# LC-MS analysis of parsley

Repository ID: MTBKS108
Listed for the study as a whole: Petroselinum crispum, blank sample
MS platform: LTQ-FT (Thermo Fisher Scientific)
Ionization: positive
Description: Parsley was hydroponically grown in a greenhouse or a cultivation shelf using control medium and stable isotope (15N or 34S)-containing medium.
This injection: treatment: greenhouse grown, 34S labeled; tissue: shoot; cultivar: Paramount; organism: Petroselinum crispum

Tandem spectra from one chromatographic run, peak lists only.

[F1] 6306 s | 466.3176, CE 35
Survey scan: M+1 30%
strong (>30%): 430.2097 448.2914
medium (5-30%): 355.3834 373.2646 375.9253 406.9383 412.4136 423.3034 424.8732 445.1418 447.6516 451.2935
weak (<5%): 361.7528 376.9848 395.0722 410.3920 436.4664 457.2465

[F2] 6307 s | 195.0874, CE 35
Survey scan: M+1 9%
strong (>30%): 137.9695
medium (5-30%): 153.8561

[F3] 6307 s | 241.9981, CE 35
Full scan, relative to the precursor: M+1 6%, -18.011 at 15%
strong (>30%): 200.9479 213.8773 223.1730 230.2618 233.0821
medium (5-30%): 123.0031 181.1380 185.1370 197.1548 197.8371 199.8963 220.7640 224.1712
weak (<5%): 171.0821 195.9698 208.9942 225.0604 237.1560

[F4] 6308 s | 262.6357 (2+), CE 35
strong (>30%): 238.6590 393.2791
medium (5-30%): 103.9890 237.0715 239.6170 254.0883 288.2581 435.3095
weak (<5%): 89.9913 271.1288 403.2839

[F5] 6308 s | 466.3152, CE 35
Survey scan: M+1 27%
strong (>30%): 430.2122 448.2348
medium (5-30%): 355.2228 373.1903 375.9118 412.2989 421.3799 424.9070 442.0370 445.1693
weak (<5%): 304.0146 392.1490 415.6933 419.9752 422.4417 449.2920 455.1694 456.9578

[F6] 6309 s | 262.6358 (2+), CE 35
strong (>30%): 238.6315 393.2896
medium (5-30%): 104.0219 237.1824 239.6796 254.0546 271.1801 288.1224 435.2582
weak (<5%): 403.4005

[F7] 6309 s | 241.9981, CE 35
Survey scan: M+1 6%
strong (>30%): 200.9645 213.8963 224.0669 233.1555
medium (5-30%): 119.9844 142.1051 182.1246 197.0781 197.9247 217.8198 222.0059 222.9890 226.1217 228.2582 229.7617 231.9872
weak (<5%): 215.0951 220.1760

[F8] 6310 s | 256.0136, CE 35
strong (>30%): 214.8914 228.0970 237.0901 238.0385
medium (5-30%): 87.9515 101.9903 130.0846 146.0164 162.2016 172.1213 199.1743 210.1527 211.1381 213.8919 220.1194 231.9685 232.7742 234.9312

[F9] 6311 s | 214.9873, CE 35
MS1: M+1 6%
strong (>30%): 173.9462
medium (5-30%): 191.7668

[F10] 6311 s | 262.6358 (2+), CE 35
strong (>30%): 238.6946 393.2595
medium (5-30%): 103.9131 237.1431 239.7041 254.0141 271.2350 288.1419 435.2374
weak (<5%): 221.0816 226.9871 243.9165 403.3358

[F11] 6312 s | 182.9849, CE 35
strong (>30%): 141.8524
weak (<5%): 138.8612 164.8913

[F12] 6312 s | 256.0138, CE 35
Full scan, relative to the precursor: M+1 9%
strong (>30%): 213.9203 214.9494 237.0743 238.0607
medium (5-30%): 87.9480 101.9359 130.1459 181.9880 210.1859 212.0081 219.0507 220.0159 220.9978 228.0753 228.9201 232.8201 234.9242 239.1077

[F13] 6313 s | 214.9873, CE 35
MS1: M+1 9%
strong (>30%): 173.8842
medium (5-30%): 191.8440

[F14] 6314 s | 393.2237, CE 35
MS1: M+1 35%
strong (>30%): 304.2164 322.2902 376.2998
medium (5-30%): 157.1089 245.0895 259.2562 276.2068 287.1458 305.1846 334.2767 357.3558 375.3389
weak (<5%): 140.0248 217.0861 237.0875 244.2672 347.1423 352.0641

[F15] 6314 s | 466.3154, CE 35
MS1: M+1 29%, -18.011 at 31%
strong (>30%): 430.2692 448.1148
medium (5-30%): 355.3997 373.3726 412.3713 419.9571 422.1791 424.0905 425.2242 456.8098
weak (<5%): 361.9103 405.9161 420.9137 433.9552 445.4704 449.0431 450.8833 454.2937

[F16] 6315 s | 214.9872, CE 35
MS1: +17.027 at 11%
strong (>30%): 173.8697

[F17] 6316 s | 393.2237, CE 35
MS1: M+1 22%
strong (>30%): 304.2079 322.2534 376.2343
medium (5-30%): 157.0782 245.0828 259.1973 276.2811 287.1961 305.2607 334.1958 357.1974 375.0594
weak (<5%): 140.0310 217.2371 237.1464 351.9632 372.2255 384.2973

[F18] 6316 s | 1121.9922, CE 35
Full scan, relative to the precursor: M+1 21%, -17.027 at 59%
strong (>30%): 889.9540 989.9597
medium (5-30%): 778.0247 877.9683 878.9406 891.0337 991.0574
weak (<5%): 665.9546 678.1061 765.9788 766.8328 779.0787 790.0825 857.9031

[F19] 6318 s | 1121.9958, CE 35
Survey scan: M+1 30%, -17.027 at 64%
strong (>30%): 989.9568
medium (5-30%): 765.9730 777.9944 778.9305 789.9652 877.9302 879.0592 889.9348 991.0740
weak (<5%): 666.1121 678.1331 870.0664 890.9778 970.0005

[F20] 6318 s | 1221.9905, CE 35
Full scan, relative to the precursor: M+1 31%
strong (>30%): 990.0132 1089.9341
medium (5-30%): 766.0431 778.0930 866.0741 877.9514 890.0004 977.9503 979.0096 991.0236 1091.0706
weak (<5%): 678.1816 767.0662 858.0591 878.9935 1069.8901

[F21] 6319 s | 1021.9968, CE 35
strong (>30%): 778.0307 890.0386
medium (5-30%): 678.0524 778.9562 790.0868 891.0950
weak (<5%): 546.0459 554.0541 566.0645 646.1098 658.0019 666.0138 666.9049 758.1315 869.9998

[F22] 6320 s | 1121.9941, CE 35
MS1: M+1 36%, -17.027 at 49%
strong (>30%): 877.9839 889.9856 989.9407 1121.9800
medium (5-30%): 765.9293 777.9529 790.1659 879.1189 991.0667
weak (<5%): 666.0513 678.0748 757.9427 779.0170 857.8560 891.2394 969.9753

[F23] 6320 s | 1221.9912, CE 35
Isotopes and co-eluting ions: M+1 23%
strong (>30%): 989.9569 1089.9712 1221.9808
medium (5-30%): 765.9873 777.9906 877.9563 879.0907 889.9829 978.0004 978.9713 991.0850 1090.9766
weak (<5%): 666.0833 766.8861 866.0328 891.0297 1069.8704

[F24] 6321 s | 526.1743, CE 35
strong (>30%): 273.1224 288.2072 289.2574 419.3380 427.7894 435.9871 437.3083 454.0969 464.2317 466.9023 467.7889 482.0287 490.2261 491.4435 506.9752 508.3488 509.2170 516.7105

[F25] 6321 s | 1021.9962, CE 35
strong (>30%): 890.0231
medium (5-30%): 677.9347 777.9994 778.9105 789.9907 891.1088
weak (<5%): 665.9843 667.0269 791.0608 870.1438

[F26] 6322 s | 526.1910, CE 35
strong (>30%): 271.1812 272.1595 288.1421 289.1932 432.8882 454.4259 466.9664 479.9322 484.4166 490.4180 491.3526 496.0394 503.2271 507.8295 508.9341 510.9711 516.8189
medium (5-30%): 451.9857

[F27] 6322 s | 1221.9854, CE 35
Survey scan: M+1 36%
strong (>30%): 989.9890 1089.9865
medium (5-30%): 766.0829 777.9624 877.9799 879.0862 890.0491 977.9066 979.0591 991.0664 1091.0338
weak (<5%): 666.1475 766.8965 865.9396 891.0729 1069.9493

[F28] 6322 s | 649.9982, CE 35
strong (>30%): 442.5071 478.5106 484.3835 535.0649 593.0300 601.8188 605.7020 608.0645 614.0237 619.8987 624.4874 626.2227 626.8843 630.2606 631.7497 632.8731 633.5317
medium (5-30%): 604.8196

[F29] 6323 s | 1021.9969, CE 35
strong (>30%): 889.9424 1021.9893
medium (5-30%): 665.9889 677.9799 777.9900 779.1167 790.0411 890.9822
weak (<5%): 454.8654 566.0260 667.0256 791.1595 870.0795 971.6085

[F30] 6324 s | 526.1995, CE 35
strong (>30%): 484.8995 508.1443
medium (5-30%): 272.2570 289.1779 418.4012 441.6561 455.4152 479.9817 481.0411 482.1015 483.7092 493.7593 499.1249 502.9047 505.9369 509.5020 510.8078 516.7115
